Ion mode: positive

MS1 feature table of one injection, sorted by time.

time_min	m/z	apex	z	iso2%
15.84	291.251	5.8e1	-	-
15.84	716.681	4.5e1	-	-
15.84	471.469	3.7e1	-	-
15.85	636.615	1.4e2	1	-
15.85	495.451	1.2e2	-	-
15.85	357.254	1.0e2	-	-
15.85	516.439	9.4e1	-	-
15.85	449.371	8.1e1	-	-
15.85	654.571	7.2e1	-	-
15.85	556.565	6.6e1	-	-
15.85	412.371	5.3e1	-	-
15.85	688.522	4.3e1	-	-
15.85	352.298	4.2e1	-	-
15.85	441.411	3.7e1	-	-
15.86	406.921	1.3e2	-	-
15.86	511.482	1.3e2	-	-
15.86	656.555	1.2e2	-	-
15.86	490.421	1.2e2	-	-
15.86	650.630	1.2e2	-	-
15.86	481.434	1.0e2	-	-
15.86	545.467	9.6e1	-	-
15.86	599.505	9.0e1	-	-
15.86	436.372	8.8e1	-	-
15.86	513.408	8.0e1	-	-
15.86	671.592	6.5e1	-	-
15.86	377.300	5.7e1	-	-
15.86	485.483	5.0e1	-	-
15.86	458.350	5.0e1	-	-
15.86	644.467	4.7e1	-	-
15.86	702.519	1.2e2	-	-
15.86	487.372	9.2e1	-	-
15.86	514.516	5.7e1	-	-
15.86	397.335	5.7e1	-	-
15.86	427.374	5.2e1	-	-
15.86	415.290	5.2e1	-	-
15.86	691.664	4.9e1	-	-
15.87	504.436	1.3e2	-	-
15.87	572.422	1.2e2	-	-
15.87	609.584	1.1e2	-	-
15.87	541.533	1.1e2	-	-
15.87	502.415	9.1e1	-	-
15.87	447.344	7.8e1	-	-
15.87	583.582	7.1e1	-	-
15.87	686.633	6.3e1	-	-
15.87	273.164	5.7e1	-	-
15.87	291.246	5.3e1	-	-
15.87	744.555	4.7e1	-	-
15.87	595.468	4.6e1	-	-
15.88	556.443	1.4e2	-	-
15.88	533.469	1.2e2	-	-
15.88	642.565	1.2e2	-	-
15.88	658.486	1.1e2	-	-
15.88	505.435	1.1e2	-	-
15.88	503.415	9.0e1	-	-
15.88	633.593	7.3e1	-	-
15.88	432.343	3.3e1	-	-
15.89	561.496	1.3e2	-	-
15.89	461.371	7.7e1	-	-
15.89	425.358	7.7e1	-	-
15.89	663.626	7.4e1	-	-
15.89	541.417	5.1e1	-	-
15.89	428.409	4.9e1	-	-
15.90	628.530	1.3e2	-	-
15.90	511.487	1.2e2	-	-
15.90	746.545	7.5e1	-	-
15.90	409.339	6.3e1	-	-
15.90	660.471	6.1e1	-	-
15.90	682.581	5.9e1	-	-
15.90	704.667	5.3e1	-	-
15.90	485.471	4.6e1	-	-
15.90	322.287	3.7e1	-	-
15.90	679.671	3.5e1	-	-
15.91	519.452	1.2e2	-	-
15.91	662.631	1.2e2	-	-
15.91	557.448	9.4e1	-	-
15.91	366.307	9.1e1	-	-
15.91	678.648	8.2e1	-	-
15.91	573.421	7.7e1	-	-
15.91	515.415	7.6e1	-	-
15.91	499.491	7.3e1	-	-
15.91	516.430	1.1e2	-	-
15.91	485.371	1.0e2	-	-
15.91	437.360	1.0e2	-	-
15.91	533.364	8.5e1	-	-
15.91	559.484	8.5e1	-	-
15.91	435.353	8.4e1	-	-
15.91	540.424	6.7e1	-	-
15.91	688.651	6.5e1	-	-
15.91	486.380	6.4e1	-	-
15.91	726.636	5.5e1	-	-
15.91	683.577	4.5e1	-	-
15.91	407.330	4.2e1	-	-
15.91	384.340	3.8e1	-	-
15.91	470.352	3.4e1	-	-
15.92	519.449	1.2e2	-	-
15.92	478.428	1.2e2	-	-
15.92	571.455	1.2e2	-	-
15.92	555.548	1.1e2	-	-
15.92	487.366	9.6e1	-	-
15.92	674.623	8.7e1	-	-
15.92	363.264	6.7e1	-	-
15.92	515.401	6.6e1	-	-
15.92	273.167	6.3e1	-	-
15.92	399.293	6.0e1	-	-
15.92	352.292	5.1e1	-	-
15.92	639.526	4.9e1	-	-
15.92	702.658	4.2e1	-	-
15.92	217.103	4.2e1	-	-
15.92	1118.366	4.1e1	-	-
15.93	636.607	1.3e2	-	-
15.93	464.399	9.9e1	-	-
15.93	476.406	9.8e1	-	-
15.93	640.550	9.7e1	-	-
15.93	559.476	9.6e1	-	-
15.93	469.437	6.7e1	-	-
15.93	338.334	6.7e1	-	-
15.93	651.627	6.4e1	-	-
15.93	500.502	5.8e1	-	-
15.93	353.282	5.7e1	-	-
15.93	149.024	5.3e1	-	-
15.93	413.359	4.8e1	-	-
15.93	355.279	4.5e1	-	-
15.93	610.163	3.6e1	-	-
15.94	633.586	1.0e2	-	-
15.94	631.571	8.8e1	-	-
15.94	186.980	8.8e1	-	-
15.94	473.356	8.3e1	-	-
15.94	623.606	8.3e1	-	-
15.94	658.608	8.1e1	-	-
15.94	499.384	7.6e1	-	-
15.94	703.512	7.3e1	-	-
15.94	553.390	6.1e1	-	-
15.94	429.308	5.7e1	-	-
15.94	639.639	4.9e1	-	-
15.94	102.091	4.0e1	-	-
15.94	621.389	3.4e1	-	-
15.95	466.415	1.3e2	-	-
15.95	452.397	1.3e2	-	-
15.95	662.621	1.1e2	-	-
15.95	557.454	1.1e2	-	-
15.95	465.388	9.7e1	-	-
15.95	666.645	7.6e1	-	-
15.95	514.411	6.8e1	-	-
15.95	699.579	5.5e1	-	-
15.95	707.467	4.8e1	-	-
15.96	605.551	1.2e2	-	-
15.96	450.385	9.1e1	-	-
15.96	545.447	9.0e1	-	-
15.96	599.498	8.5e1	-	-
15.96	690.656	7.7e1	-	-
15.96	411.346	6.9e1	-	-
15.96	655.564	6.2e1	-	-
15.96	419.321	4.6e1	-	-
15.96	472.368	4.0e1	-	-
15.96	706.692	4.0e1	-	-
15.96	145.954	3.9e1	-	-
15.97	529.411	1.2e2	-	-
15.97	642.566	1.1e2	-	-
15.97	423.341	1.0e2	-	-
15.97	684.582	9.8e1	-	-
15.97	182.963	9.3e1	-	-
15.97	503.403	9.0e1	-	-
15.97	421.340	7.7e1	-	-
15.97	611.506	7.1e1	-	-
15.97	460.364	6.5e1	-	-
15.97	486.485	5.8e1	-	-
15.97	394.328	5.8e1	-	-
15.97	442.422	5.4e1	-	-
15.97	402.286	5.1e1	-	-
15.97	751.499	5.0e1	-	-
15.97	678.222	4.8e1	-	-
15.97	407.325	4.5e1	-	-
15.97	406.334	3.3e1	-	-
15.97	410.342	1.4e2	-	-
15.97	490.414	1.3e2	-	-
15.97	587.507	1.1e2	-	-
15.97	660.622	1.1e2	-	-
15.97	674.633	8.5e1	-	-
15.97	488.395	7.8e1	-	-
15.97	654.580	7.2e1	-	-
15.97	377.299	6.8e1	-	-
15.97	555.430	6.3e1	-	-
15.97	363.266	6.2e1	-	-
15.97	528.529	6.2e1	-	-
15.97	597.593	5.7e1	-	-
15.97	383.314	5.1e1	-	-
15.97	716.670	4.5e1	-	-
15.97	714.656	4.5e1	-	-
15.97	472.478	4.0e1	-	-
15.98	498.385	1.3e2	-	-
15.98	459.346	7.9e1	-	-
15.98	451.389	7.5e1	-	-
15.98	542.538	7.3e1	-	-
15.98	659.607	5.9e1	-	-
15.98	727.603	4.4e1	-	-
15.98	384.343	4.3e1	-	-
15.98	718.697	4.2e1	-	-
15.99	656.558	1.3e2	-	-
15.99	603.538	1.2e2	-	-
15.99	584.481	1.2e2	-	-
15.99	491.416	1.1e2	-	-
15.99	573.494	9.9e1	-	-
15.99	465.397	9.6e1	-	-
15.99	527.516	6.3e1	-	-
15.99	500.394	6.1e1	-	-
15.99	365.281	5.9e1	-	-
15.99	790.559	5.0e1	-	-
15.99	732.545	4.4e1	-	-
15.99	383.321	3.5e1	-	-
15.99	688.483	3.3e1	-	-
16.00	408.350	7.6e1	-	-
16.00	540.412	5.5e1	-	-
16.00	569.454	5.2e1	-	-
16.00	703.655	3.7e1	-	-
16.01	646.599	1.3e2	-	-
16.01	544.463	1.3e2	-	-
16.01	477.396	9.2e1	-	-
16.01	487.361	8.7e1	-	-
16.01	654.572	8.4e1	-	-
16.01	570.579	6.0e1	-	-
16.01	716.538	5.9e1	-	-
16.01	660.480	5.1e1	-	-
16.01	631.447	3.7e1	-	-
16.02	547.483	1.3e2	-	-
16.02	483.446	9.6e1	-	-
16.02	459.344	9.1e1	-	-
16.02	517.426	9.0e1	-	-
16.02	652.641	8.6e1	-	-
16.02	569.559	8.5e1	-	-
16.02	443.323	8.4e1	-	-
16.02	712.623	7.3e1	-	-
16.02	682.596	6.2e1	-	-
16.02	352.298	5.4e1	-	-
16.02	353.277	4.8e1	-	-
16.02	610.161	4.4e1	-	-
16.02	716.686	3.5e1	-	-
16.02	612.512	1.2e2	-	-
16.02	502.421	9.2e1	-	-
16.02	609.596	7.0e1	-	-
16.02	700.642	6.6e1	-	-
16.02	675.620	6.1e1	-	-
16.02	663.455	6.1e1	-	-
16.02	681.418	5.2e1	-	-
16.02	403.284	4.2e1	-	-
16.02	472.467	4.1e1	-	-
16.02	525.372	3.9e1	-	-
16.02	368.297	3.4e1	-	-
16.03	593.560	1.4e2	-	-
16.03	624.607	1.1e2	-	-
16.03	647.601	7.4e1	-	-
16.03	678.659	7.3e1	-	-
16.03	415.297	6.9e1	-	-
16.03	704.675	5.0e1	-	-
16.03	704.507	4.7e1	-	-
16.03	145.957	4.3e1	-	-
16.03	375.267	3.7e1	-	-
16.03	142.993	3.3e1	-	-
16.03	405.320	3.3e1	-	-
16.03	102.091	3.3e1	-	-
16.04	497.465	9.3e1	-	-
16.04	616.438	9.0e1	-	-
16.04	140.996	7.8e1	-	-
16.04	645.587	7.4e1	-	-
16.04	514.423	6.9e1	-	-
16.04	665.652	6.1e1	-	-
16.04	353.285	5.0e1	-	-
16.04	653.634	4.6e1	-	-
16.04	341.271	4.0e1	-	-
16.04	788.581	3.6e1	-	-
16.05	650.634	1.1e2	-	-
16.05	479.422	1.0e2	-	-
16.05	426.388	9.6e1	-	-
16.05	568.457	8.5e1	-	-
16.05	678.650	7.2e1	-	-
16.05	513.500	6.4e1	-	-
16.05	243.880	6.4e1	-	-
16.05	652.654	6.2e1	-	-
16.05	639.534	5.9e1	-	-
16.05	577.375	4.4e1	-	-
16.05	431.321	4.1e1	-	-
16.05	215.124	3.5e1	-	-
16.06	453.393	1.0e2	-	-
16.06	516.435	9.3e1	-	-
16.06	541.539	8.3e1	-	-
16.06	422.357	7.6e1	-	-
16.06	623.606	7.2e1	-	-
16.06	641.545	7.1e1	-	-
16.06	564.408	5.5e1	-	-
16.06	702.661	5.4e1	-	-
16.06	485.479	4.3e1	-	-
16.06	420.347	4.3e1	-	-
16.07	600.527	1.4e2	-	-
16.07	644.583	1.3e2	-	-
16.07	529.410	1.2e2	-	-
16.07	485.377	1.0e2	-	-
16.07	490.422	1.0e2	-	-
16.07	470.453	9.9e1	-	-
16.07	513.396	7.7e1	-	-
16.07	611.609	5.0e1	-	-
16.08	424.360	1.3e2	-	-
16.08	426.377	1.1e2	-	-
16.08	670.578	1.0e2	-	-
16.08	503.413	1.0e2	-	-
16.08	476.399	8.3e1	-	-
16.08	698.596	8.3e1	-	-
16.08	654.580	7.8e1	-	-
16.08	672.616	7.7e1	-	-
16.08	692.653	7.3e1	-	-
16.08	284.910	5.1e1	-	-
16.08	378.302	3.5e1	-	-
16.08	624.618	1.2e2	1	-
16.08	497.473	9.0e1	-	-
16.08	463.380	7.8e1	-	-
16.08	597.593	6.6e1	-	-
16.08	483.363	6.2e1	-	-
16.08	665.639	5.8e1	-	-
16.08	284.293	5.7e1	-	-
16.08	407.329	5.1e1	-	-
16.08	714.548	4.5e1	-	-
16.08	444.338	4.5e1	-	-
16.08	500.511	4.2e1	-	-
16.08	413.364	4.0e1	-	-
16.08	687.627	3.9e1	-	-
16.09	660.612	1.2e2	-	-
16.09	451.379	9.6e1	-	-
16.09	619.569	9.0e1	-	-
16.09	643.546	8.6e1	-	-
16.09	473.356	8.0e1	-	-
16.09	448.374	7.4e1	-	-
16.09	659.492	7.0e1	-	-
16.09	433.340	6.6e1	-	-
16.09	402.278	5.0e1	-	-
16.09	282.272	4.4e1	-	-
16.09	920.685	3.7e1	-	-
16.10	589.527	1.3e2	-	-
16.10	581.563	1.2e2	-	-
16.10	644.590	1.1e2	-	-
16.10	584.477	1.1e2	-	-
16.10	609.587	9.2e1	-	-
16.10	515.404	7.7e1	-	-
16.10	474.378	6.6e1	-	-
16.10	427.375	6.3e1	-	-
16.10	714.649	6.2e1	-	-
16.10	471.350	6.1e1	-	-
16.10	394.334	6.0e1	-	-
16.10	430.321	4.2e1	-	-
16.10	678.242	3.4e1	-	-
16.11	454.360	1.3e2	-	-
16.11	676.645	9.7e1	-	-
16.11	649.614	9.5e1	-	-
16.11	513.404	8.8e1	-	-
16.11	450.382	8.1e1	-	-
16.11	688.648	7.9e1	-	-
16.11	641.560	7.0e1	-	-
16.11	313.231	6.3e1	-	-
16.11	619.419	5.1e1	-	-
16.11	688.491	4.5e1	-	-
16.11	610.172	4.0e1	-	-
16.12	542.431	1.3e2	-	-
16.12	674.627	1.1e2	-	-
16.12	621.574	1.1e2	-	-
16.12	459.337	9.2e1	-	-
16.12	489.396	8.8e1	-	-
16.12	477.403	8.7e1	-	-
16.12	540.429	8.3e1	-	-
16.12	668.583	8.1e1	-	-
16.12	380.317	7.8e1	-	-
16.12	533.358	6.5e1	-	-
16.12	661.620	6.3e1	-	-
16.12	663.637	6.0e1	-	-
16.12	536.148	3.3e1	-	-
16.13	512.497	1.4e2	-	-
16.13	626.557	1.1e2	-	-
16.13	141.984	5.2e1	-	-
16.13	706.689	5.2e1	-	-
16.13	920.670	5.1e1	-	-
16.13	349.288	4.9e1	-	-
16.13	610.485	4.5e1	-	-
16.13	389.274	3.9e1	-	-
16.13	615.506	1.3e2	-	-
16.13	498.390	1.2e2	-	-
16.13	483.449	9.2e1	-	-
16.13	599.495	8.9e1	-	-
16.13	435.361	8.8e1	-	-
16.13	454.423	8.4e1	-	-
16.13	499.390	8.3e1	-	-
16.13	647.599	8.2e1	-	-
16.13	488.391	7.9e1	-	-
16.13	703.519	6.4e1	-	-
16.13	514.511	5.5e1	-	-
16.13	419.323	5.4e1	-	-
16.13	420.339	4.5e1	-	-
16.13	141.961	4.0e1	-	-
16.14	596.585	1.3e2	-	-
16.14	656.567	1.1e2	-	-
16.14	447.350	1.1e2	-	-
16.14	557.449	1.0e2	-	-
16.14	517.432	8.6e1	-	-
16.14	433.336	7.3e1	-	-
16.14	528.538	5.4e1	-	-
